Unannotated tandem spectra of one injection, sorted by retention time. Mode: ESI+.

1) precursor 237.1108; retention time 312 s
(237.111 79)
(235.008 142)
(232.996 122)
(225.048 130)
(221.153 185)
(212.985 134)
(210.990 79)
(198.085 102)
(194.851 110)
(181.126 94)
(178.124 999)
(175.908 138)
(169.037 134)
(163.076 94)
(153.931 106)
(151.113 134)
(136.116 161)
(134.973 79)
(118.917 102)
(115.006 130)
(76.931 51)

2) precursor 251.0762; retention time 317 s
(251.077 999)
(243.057 99)
(242.073 61)
(233.063 83)
(232.053 195)
(231.038 135)
(230.081 68)
(227.095 54)
(225.049 91)
(224.041 64)
(223.043 571)
(222.025 248)
(220.952 91)
(218.032 106)
(217.013 82)
(214.042 114)
(209.032 103)
(208.009 80)
(205.007 62)
(204.018 204)
(203.004 54)
(202.967 72)
(200.017 70)
(195.014 571)
(193.996 98)
(189.026 77)
(186.005 114)
(168.002 77)
(150.027 130)
(149.023 673)
(141.015 64)
(121.005 61)
(107.084 54)
(93.988 68)
(84.083 60)
(82.981 53)

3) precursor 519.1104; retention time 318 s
(519.113 545)
(516.497 107)
(507.509 326)
(498.497 277)
(493.103 149)
(457.148 122)
(451.486 128)
(402.461 140)
(391.083 119)
(372.995 110)
(346.058 174)
(342.285 155)
(337.071 104)
(335.043 274)
(334.052 146)
(333.045 999)
(323.265 128)
(323.019 116)
(317.026 213)
(315.029 719)
(307.068 143)
(299.017 210)
(297.021 320)
(290.938 119)
(287.044 219)
(283.093 149)
(269.032 146)
(259.245 110)
(256.092 140)
(251.019 332)
(233.004 104)
(225.050 207)
(207.035 222)
(189.019 116)
(167.139 113)
(118.002 128)

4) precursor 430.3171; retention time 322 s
(430.321 999)
(409.854 120)
(406.896 120)
(397.202 162)
(386.951 134)
(384.308 153)
(371.209 153)
(368.270 227)
(367.299 139)
(360.022 153)
(336.969 148)
(329.198 153)
(326.251 120)
(320.109 134)
(317.884 157)
(316.128 180)
(297.138 162)
(294.837 139)
(281.069 153)
(260.135 185)
(258.899 222)
(245.080 240)
(245.039 111)
(241.141 134)
(225.069 171)
(218.098 176)
(215.180 120)
(189.173 166)
(184.137 157)
(149.026 125)
(135.118 194)
(124.122 143)
(111.118 125)
(110.069 227)
(97.100 162)
(85.028 287)

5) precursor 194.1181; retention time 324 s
(194.120 999)
(177.170 164)
(170.943 95)
(170.047 218)
(161.046 123)
(157.007 53)
(156.065 86)
(155.860 107)
(149.018 164)
(135.045 115)
(134.089 132)
(130.011 185)
(120.065 132)
(117.937 82)
(114.008 210)
(97.021 185)
(96.044 152)

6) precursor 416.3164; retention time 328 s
(395.309 241)
(394.924 218)
(393.051 230)
(356.982 201)
(356.074 212)
(349.017 195)
(342.252 201)
(341.287 787)
(328.962 212)
(325.219 212)
(323.279 999)
(301.206 224)
(298.035 201)
(297.060 212)
(255.218 230)
(245.075 316)
(242.942 304)
(242.210 195)
(241.201 207)
(231.091 264)
(226.111 367)
(202.174 247)
(201.166 230)
(191.176 195)
(187.146 235)
(183.117 195)
(177.168 224)
(175.151 344)
(172.093 241)
(159.118 803)
(127.075 195)
(119.088 235)
(110.103 235)
(86.031 189)
(85.065 494)
(76.041 534)

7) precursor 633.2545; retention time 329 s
(633.257 999)
(615.247 17)
(460.355 17)
(429.168 48)
(427.159 54)
(327.140 52)
(326.128 19)
(325.112 24)
(317.121 21)
(300.142 65)
(299.140 361)
(298.087 20)
(285.121 21)
(284.116 20)
(282.131 17)
(273.125 24)
(272.147 15)
(271.144 69)
(269.126 19)
(269.102 17)
(255.113 47)
(240.129 17)
(240.096 16)
(239.122 38)
(239.092 21)
(238.085 19)
(229.101 18)
(227.118 33)
(225.101 25)
(212.098 27)
(205.100 28)
(198.116 21)
(190.086 23)
(187.085 18)
(162.091 19)
(121.068 18)

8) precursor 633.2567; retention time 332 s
(633.255 999)
(630.060 142)
(560.045 87)
(544.220 92)
(529.183 95)
(498.504 107)
(488.235 87)
(464.124 85)
(455.203 95)
(429.171 105)
(427.145 162)
(412.126 130)
(391.152 125)
(327.103 100)
(315.132 87)
(299.142 577)
(294.112 92)
(286.131 87)
(283.143 100)
(268.128 105)
(264.085 95)
(258.059 92)
(255.145 115)
(247.107 110)
(238.895 110)
(236.234 95)
(220.915 87)
(218.968 100)
(215.186 95)
(201.129 82)
(192.957 105)
(185.104 117)
(170.027 92)
(166.079 92)
(139.009 95)
(84.081 102)

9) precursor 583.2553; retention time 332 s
(583.258 999)
(581.448 153)
(566.329 145)
(565.548 178)
(564.305 145)
(553.244 174)
(536.288 166)
(527.165 153)
(511.133 178)
(488.025 182)
(468.233 240)
(411.023 290)
(390.229 153)
(375.184 158)
(374.105 137)
(372.970 141)
(372.173 174)
(357.274 145)
(344.170 141)
(325.212 170)
(317.157 170)
(310.761 145)
(297.118 307)
(289.031 203)
(287.121 137)
(243.164 166)
(217.045 145)
(214.936 141)
(210.112 158)
(197.121 145)
(195.095 145)
(184.074 220)
(160.007 149)
(126.023 153)
(121.081 141)
(108.014 137)

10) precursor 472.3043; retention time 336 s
(472.310 999)
(444.999 114)
(433.712 172)
(433.492 158)
(431.113 178)
(428.212 128)
(428.160 101)
(415.931 168)
(411.428 108)
(409.154 118)
(405.102 111)
(401.056 118)
(389.169 155)
(388.051 108)
(347.267 121)
(337.099 124)
(333.159 101)
(303.125 155)
(301.894 108)
(286.948 135)
(277.962 124)
(265.122 114)
(262.910 111)
(255.141 138)
(253.110 108)
(252.155 138)
(243.050 135)
(220.950 138)
(219.173 101)
(207.098 111)
(189.022 111)
(177.110 145)
(169.105 138)
(134.923 148)
(109.103 135)
(80.951 178)

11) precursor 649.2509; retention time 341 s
(649.259 807)
(621.474 67)
(595.987 85)
(567.120 76)
(565.921 76)
(542.549 83)
(442.857 64)
(429.167 97)
(340.196 69)
(326.130 206)
(311.040 80)
(309.935 64)
(302.118 60)
(301.142 80)
(301.117 116)
(300.145 453)
(299.139 999)
(299.056 81)
(285.125 124)
(283.115 111)
(271.146 211)
(251.009 71)
(243.100 66)
(239.120 171)
(235.141 85)
(226.111 62)
(224.097 99)
(205.097 60)
(195.074 60)
(191.181 74)
(172.101 60)
(167.075 60)
(166.093 119)
(130.064 76)
(104.109 62)
(102.093 60)

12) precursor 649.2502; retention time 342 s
(649.249 681)
(585.901 88)
(583.211 72)
(542.854 96)
(428.156 193)
(413.300 70)
(412.014 82)
(356.169 78)
(330.796 74)
(326.763 105)
(326.123 145)
(300.140 193)
(299.138 999)
(293.125 84)
(283.110 123)
(271.143 183)
(258.134 68)
(256.117 76)
(252.035 76)
(241.123 80)
(241.093 68)
(239.122 151)
(238.110 68)
(228.109 80)
(227.117 117)
(222.086 76)
(213.100 68)
(212.140 94)
(209.110 74)
(197.101 139)
(196.104 80)
(192.079 78)
(184.114 80)
(169.084 72)
(139.113 80)
(129.105 129)

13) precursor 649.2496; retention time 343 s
(649.249 792)
(632.888 123)
(597.998 114)
(537.292 123)
(499.214 126)
(435.133 129)
(429.183 132)
(428.173 111)
(427.065 117)
(387.071 123)
(377.001 144)
(327.127 180)
(326.125 249)
(326.061 120)
(315.106 114)
(300.144 498)
(300.103 117)
(299.140 999)
(283.142 102)
(272.128 105)
(271.146 303)
(263.114 105)
(257.138 222)
(255.111 138)
(238.077 111)
(227.114 108)
(225.100 195)
(224.099 120)
(211.125 174)
(210.095 138)
(201.025 111)
(176.061 102)
(173.082 183)
(172.077 114)
(157.134 117)
(149.093 117)

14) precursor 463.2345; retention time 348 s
(463.239 552)
(458.107 97)
(448.171 99)
(403.945 97)
(385.165 97)
(311.196 122)
(288.202 188)
(288.167 112)
(287.200 999)
(281.151 107)
(269.156 160)
(245.151 158)
(245.075 147)
(243.001 97)
(228.028 117)
(223.064 165)
(217.124 480)
(206.126 155)
(205.122 674)
(192.884 99)
(191.107 793)
(185.098 150)
(184.074 521)
(183.034 107)
(175.080 109)
(173.063 104)
(165.092 122)
(163.072 163)
(157.857 125)
(157.066 117)
(149.058 158)
(147.082 145)
(141.018 442)
(139.037 99)
(104.109 104)
(85.028 214)

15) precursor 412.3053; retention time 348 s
(412.306 999)
(397.308 66)
(355.988 62)
(352.905 55)
(335.219 90)
(332.831 56)
(328.957 92)
(318.126 51)
(302.916 60)
(301.211 86)
(292.083 45)
(288.205 53)
(284.144 76)
(275.098 58)
(271.907 76)
(262.864 56)
(261.103 70)
(255.089 47)
(232.911 58)
(225.054 58)
(205.159 76)
(205.051 49)
(203.122 55)
(202.102 51)
(196.952 62)
(191.179 74)
(178.082 76)
(153.026 68)
(151.070 55)
(149.096 68)
(129.082 53)
(116.060 76)
(107.084 62)
(85.030 210)
(84.079 76)
(81.070 53)

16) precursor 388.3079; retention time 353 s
(388.310 999)
(386.218 57)
(353.244 50)
(352.207 50)
(325.723 57)
(322.868 75)
(317.903 57)
(313.983 48)
(313.057 87)
(282.906 66)
(267.163 61)
(255.026 61)
(249.136 66)
(245.074 102)
(234.871 55)
(217.071 48)
(209.099 77)
(199.132 73)
(190.136 50)
(189.993 87)
(187.110 102)
(184.942 55)
(181.159 53)
(177.085 57)
(167.034 53)
(165.089 57)
(161.132 59)
(161.016 59)
(145.098 61)
(145.051 146)
(144.094 62)
(135.084 64)
(131.093 52)
(98.978 80)
(85.028 308)
(79.057 100)

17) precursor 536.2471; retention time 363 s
(536.250 999)
(534.325 727)
(503.088 103)
(484.272 100)
(478.950 103)
(477.213 183)
(476.218 180)
(453.862 112)
(437.040 118)
(433.206 103)
(416.204 180)
(365.091 100)
(356.181 151)
(355.068 177)
(307.227 109)
(299.057 98)
(295.084 133)
(289.208 139)
(253.023 100)
(252.816 103)
(232.045 139)
(211.943 106)
(187.103 112)
(185.120 118)
(184.072 786)
(172.014 95)
(144.086 174)
(139.006 133)
(136.113 106)
(135.111 109)
(132.092 171)
(125.001 109)
(105.110 121)
(104.106 296)
(86.098 103)
(80.948 109)

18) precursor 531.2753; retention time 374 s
(531.272 175)
(411.182 44)
(397.198 76)
(307.117 43)
(263.129 168)
(135.081 52)
(133.065 98)
(120.089 136)
(119.086 999)

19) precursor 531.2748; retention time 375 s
(531.277 147)
(263.127 112)
(135.082 63)
(133.066 87)
(120.090 58)
(119.086 999)
(118.087 44)
(91.054 44)

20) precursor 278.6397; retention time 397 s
(277.138 812)
(269.095 350)
(263.137 375)
(259.011 524)
(256.021 425)
(244.058 437)
(239.146 400)
(229.881 350)
(221.187 350)
(215.027 524)
(214.861 337)
(212.985 425)
(211.104 475)
(192.960 400)
(178.967 425)
(174.041 575)
(171.139 425)
(163.154 437)
(163.020 425)
(158.045 412)
(154.945 462)
(149.132 475)
(133.066 999)
(118.920 599)
(110.108 562)
(104.996 425)
(104.108 824)
(99.081 524)
(95.080 337)
(87.101 587)
(79.057 375)

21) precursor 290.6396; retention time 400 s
(266.957 666)
(261.098 486)
(247.167 472)
(240.070 389)
(236.992 444)
(229.114 416)
(228.060 486)
(223.121 527)
(222.962 527)
(216.978 375)
(210.913 444)
(205.115 513)
(205.019 389)
(198.970 402)
(196.960 444)
(180.958 472)
(173.012 472)
(171.120 472)
(162.993 597)
(162.946 583)
(158.925 458)
(158.039 527)
(147.114 527)
(147.027 624)
(143.090 486)
(139.030 513)
(136.933 985)
(128.985 444)
(120.958 472)
(118.920 999)
(112.994 555)
(111.081 486)
(104.109 430)
(97.056 430)
(93.066 500)
(85.053 402)

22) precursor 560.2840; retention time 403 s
(560.281 999)
(557.865 155)
(526.268 127)
(521.369 116)
(519.754 120)
(493.905 123)
(485.271 179)
(485.220 141)
(469.105 137)
(463.091 127)
(458.123 113)
(442.231 134)
(437.896 155)
(413.915 113)
(395.478 120)
(335.218 116)
(332.263 436)
(314.244 141)
(304.267 151)
(296.056 141)
(287.245 127)
(276.152 144)
(253.007 155)
(249.134 116)
(246.136 183)
(223.026 134)
(222.983 155)
(191.138 127)
(177.999 426)
(169.087 148)
(153.998 113)
(136.927 120)
(135.121 123)
(131.993 144)
(104.109 109)
(94.942 120)

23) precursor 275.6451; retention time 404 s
(274.025 319)
(267.130 536)
(263.084 203)
(257.209 210)
(255.999 608)
(255.163 369)
(240.107 999)
(237.215 362)
(233.151 232)
(232.949 188)
(229.995 470)
(228.977 239)
(184.082 203)
(181.024 246)
(177.926 246)
(170.912 210)
(164.982 210)
(164.055 246)
(155.038 268)
(151.019 304)
(149.131 232)
(144.022 398)
(139.142 369)
(125.010 253)
(115.116 210)
(111.119 268)
(105.075 384)
(95.084 224)
(86.094 224)
(84.957 195)
(83.087 666)

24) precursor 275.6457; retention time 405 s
(274.012 856)
(266.122 815)
(256.265 958)
(255.055 897)
(248.007 285)
(247.019 550)
(242.007 285)
(239.174 591)
(233.079 775)
(230.001 999)
(228.990 836)
(222.948 387)
(211.990 734)
(211.962 611)
(207.898 652)
(203.937 673)
(203.108 408)
(193.106 632)
(192.119 754)
(190.104 978)
(186.976 387)
(184.071 693)
(135.116 673)
(114.988 876)
(107.083 489)
(106.085 591)
(105.114 673)
(104.105 897)
(99.989 550)
(97.103 856)
(95.085 591)
(86.047 836)
(81.069 591)

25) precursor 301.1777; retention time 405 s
(301.180 999)
(299.269 86)
(299.179 56)
(297.101 29)
(296.778 32)
(284.261 29)
(284.117 34)
(282.281 26)
(282.228 42)
(281.840 22)
(281.104 30)
(279.097 75)
(263.206 53)
(261.146 97)
(261.082 64)
(258.963 40)
(256.902 37)
(255.064 53)
(252.263 56)
(245.077 46)
(243.141 54)
(240.103 54)
(213.188 50)
(197.012 40)
(191.043 38)
(188.010 72)
(146.948 53)
(133.091 59)
(131.082 56)
(124.841 58)
(123.048 46)
(117.999 38)
(85.068 50)

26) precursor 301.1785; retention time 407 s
(301.180 999)
(299.180 70)
(299.126 120)
(297.102 216)
(286.188 83)
(282.234 43)
(261.988 47)
(258.276 36)
(257.224 55)
(250.943 87)
(245.074 55)
(241.224 68)
(240.108 85)
(239.152 73)
(202.073 70)
(181.989 51)
(160.112 55)
(147.120 77)
(136.088 55)
(133.067 75)
(84.962 58)

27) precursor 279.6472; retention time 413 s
(271.147 80)
(261.149 90)
(250.110 66)
(241.102 102)
(240.100 999)
(239.120 54)
(214.937 69)
(209.071 59)
(185.076 75)
(184.074 675)
(181.028 176)
(180.955 101)
(166.061 127)
(162.947 117)
(140.922 52)
(139.032 54)
(136.931 75)
(131.001 65)
(124.999 536)
(118.923 262)
(112.993 83)
(104.106 189)
(97.068 70)
(86.093 101)
(84.960 57)

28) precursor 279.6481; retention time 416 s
(263.233 98)
(260.145 135)
(250.114 110)
(245.071 124)
(241.106 298)
(240.102 999)
(229.077 160)
(228.980 194)
(227.116 127)
(220.110 87)
(206.020 98)
(204.130 118)
(184.074 712)
(181.029 231)
(166.060 220)
(154.939 169)
(152.023 118)
(149.021 194)
(133.066 96)
(131.002 307)
(125.000 312)
(112.992 175)
(104.106 535)
(86.098 276)
(82.075 135)

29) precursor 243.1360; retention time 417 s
(243.137 999)
(221.111 26)
(200.987 22)
(199.027 34)
(198.044 19)
(191.104 38)
(185.980 32)
(182.086 34)
(146.964 24)
(133.978 23)
(109.107 35)
(101.096 9)
(83.087 46)

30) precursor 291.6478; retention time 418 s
(285.124 109)
(273.188 117)
(263.096 156)
(261.124 96)
(259.161 113)
(255.001 265)
(250.190 395)
(249.185 999)
(241.106 104)
(240.098 308)
(228.980 235)
(225.051 182)
(210.971 165)
(207.059 165)
(203.146 217)
(203.035 143)
(184.074 682)
(181.027 235)
(165.117 195)
(164.921 187)
(162.100 135)
(158.064 161)
(150.098 113)
(150.015 117)
(136.934 374)
(129.099 178)
(124.996 360)
(121.104 122)
(104.110 447)
(101.061 143)
(86.096 117)

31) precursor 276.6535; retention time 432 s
(274.712 268)
(273.964 298)
(273.142 537)
(257.193 701)
(240.106 999)
(240.009 403)
(237.116 432)
(235.161 790)
(219.087 432)
(216.964 492)
(205.111 447)
(203.148 731)
(199.092 418)
(170.917 283)
(163.073 432)
(160.998 209)
(143.021 716)
(126.041 567)
(121.100 507)
(118.922 462)
(102.971 358)
(91.053 358)

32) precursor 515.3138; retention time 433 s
(515.315 336)
(513.365 136)
(512.354 139)
(512.320 84)
(499.746 62)
(497.957 60)
(488.294 63)
(487.282 55)
(470.372 83)
(469.375 111)
(468.370 186)
(465.330 71)
(460.251 125)
(459.250 490)
(451.252 66)
(422.242 62)
(409.285 60)
(388.972 65)
(368.757 62)
(364.978 53)
(364.288 83)
(337.277 100)
(314.277 183)
(313.273 688)
(272.151 65)
(240.096 53)
(235.162 56)
(208.939 52)
(186.103 91)
(184.074 519)
(166.062 60)
(162.950 91)
(146.983 999)
(131.104 62)
(125.000 161)
(76.080 80)

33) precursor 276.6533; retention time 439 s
(268.152 219)
(258.045 148)
(256.005 295)
(244.035 135)
(241.036 110)
(237.926 143)
(237.126 164)
(235.081 143)
(234.089 139)
(229.982 173)
(216.987 126)
(201.050 139)
(184.076 999)
(180.954 114)
(166.061 198)
(154.944 245)
(150.049 164)
(149.012 139)
(138.968 152)
(136.935 181)
(131.001 148)
(128.057 240)
(118.937 110)
(113.029 152)
(112.991 421)
(105.068 194)
(104.109 476)
(97.099 135)
(95.070 148)
(89.059 177)
(86.098 156)

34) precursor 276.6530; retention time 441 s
(274.272 256)
(269.808 205)
(267.705 333)
(256.010 205)
(251.294 166)
(238.758 147)
(230.805 96)
(229.997 224)
(229.086 154)
(228.980 135)
(225.106 160)
(217.136 154)
(214.939 128)
(210.968 186)
(203.112 340)
(195.143 269)
(192.958 141)
(184.073 999)
(180.955 359)
(173.044 199)
(162.943 391)
(149.018 179)
(139.030 340)
(137.135 166)
(131.002 327)
(122.023 352)
(104.109 993)
(81.068 250)

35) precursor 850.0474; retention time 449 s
(850.048 144)
(809.008 114)
(807.999 999)
(675.979 75)
(519.331 43)
(359.947 66)
(299.926 81)
(243.941 43)
(226.914 53)
(104.106 41)

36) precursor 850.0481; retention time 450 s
(850.046 191)
(809.002 224)
(808.003 999)
(675.980 96)
(563.965 75)
(523.953 40)
(518.326 55)
(245.943 63)
(184.078 51)
(104.108 68)

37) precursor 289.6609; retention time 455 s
(282.181 277)
(280.140 251)
(279.174 232)
(270.985 232)
(269.296 342)
(265.094 342)
(256.024 387)
(244.951 264)
(241.117 342)
(240.101 999)
(237.992 445)
(237.145 342)
(216.991 284)
(214.938 226)
(206.931 548)
(196.894 258)
(195.923 226)
(192.963 419)
(191.108 271)
(184.076 889)
(157.018 329)
(148.959 290)
(124.999 406)
(118.920 290)
(104.107 902)
(95.088 271)

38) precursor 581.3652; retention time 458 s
(581.366 999)
(579.157 10)
(578.546 12)
(578.432 12)
(574.361 12)
(568.258 10)
(563.400 9)
(544.103 10)
(535.340 12)
(534.384 12)
(509.269 12)
(460.688 11)
(456.470 11)
(375.234 10)
(367.142 10)
(365.142 16)
(357.153 10)
(331.186 31)
(328.297 14)
(325.135 12)
(316.151 13)
(314.949 12)
(309.205 11)
(308.021 11)
(297.126 47)
(295.081 9)
(245.096 10)
(243.119 28)
(236.983 10)
(236.094 11)
(216.977 11)
(200.108 10)
(199.098 18)
(186.081 10)
(155.013 10)
(104.106 23)

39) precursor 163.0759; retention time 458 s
(163.078 999)
(146.066 92)
(132.952 57)
(132.071 64)
(107.052 60)
(106.035 142)
(105.033 710)
(84.959 78)

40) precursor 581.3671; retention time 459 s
(581.366 999)
(578.844 36)
(578.445 29)
(578.268 57)
(578.120 29)
(566.506 37)
(565.259 36)
(562.473 36)
(560.352 55)
(541.195 32)
(540.503 37)
(527.329 42)
(509.266 48)
(469.245 34)
(469.215 44)
(459.045 40)
(428.731 28)
(410.726 40)
(410.136 34)
(365.141 59)
(325.170 32)
(320.237 32)
(316.904 31)
(298.142 59)
(257.102 38)
(245.060 39)
(241.128 38)
(210.147 29)
(194.056 28)
(184.074 57)
(165.154 34)
(156.077 31)
(142.948 31)
(139.077 28)
(89.058 30)
(84.962 30)

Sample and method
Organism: Homo sapiens
Acquired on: maXis 4G
Preparation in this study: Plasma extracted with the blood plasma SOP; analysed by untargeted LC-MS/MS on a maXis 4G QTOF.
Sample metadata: material: blood plasma; clinical group: liver cirrhosis
Title: Nobel twin study blood plasma
MassIVE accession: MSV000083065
